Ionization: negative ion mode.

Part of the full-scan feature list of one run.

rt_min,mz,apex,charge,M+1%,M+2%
4.83,306.072,1.2e2,-,-,-
4.86,737.066,3.3e2,-,-,-
4.86,224.065,3.0e2,-,-,-
4.86,736.068,2.3e2,-,-,-
4.86,677.137,1.6e2,-,-,-
4.86,438.995,1.2e2,-,-,-
4.86,156.893,3.9e1,-,-,-
4.86,649.175,2.8e1,-,-,-
4.88,496.243,1.8e2,-,-,-
4.88,164.046,9.9e1,-,-,-
4.88,133.012,6.7e1,-,-,-
4.88,160.891,5.5e1,-,-,-
4.90,577.154,8.2e1,-,-,-
4.90,193.048,4.0e1,-,-,-
4.90,588.900,2.8e1,-,-,-
4.91,146.895,2.6e1,-,-,-
4.93,433.077,7.8e1,-,-,-
4.93,1028.373,2.5e1,-,-,-
4.95,161.893,3.5e1,-,-,-
5.03,1058.393,1.0e3,1,55,22
5.03,1114.307,8.5e1,-,-,-
5.05,447.088,1.1e2,-,-,-
5.05,739.196,2.5e1,-,-,-
5.07,517.087,3.6e1,-,-,-
5.10,478.105,3.7e2,-,-,-
5.10,416.104,2.3e2,-,-,-
5.10,448.090,2.5e1,-,-,-
5.15,609.143,3.3e1,-,-,-
5.22,1144.392,1.6e2,1,30,24
5.22,763.311,3.7e1,-,-,-
5.24,161.889,3.0e1,-,-,-
5.29,433.099,6.9e1,-,-,-
5.31,577.150,2.3e1,-,-,-
5.34,837.313,6.0e1,-,-,-
5.34,159.890,4.5e1,-,-,-
5.34,821.334,4.1e1,-,-,-
5.39,385.147,3.3e1,-,-,-
5.42,164.893,3.9e1,-,-,-
5.44,896.340,1.4e2,1,43,-
5.44,507.279,6.9e1,-,-,-
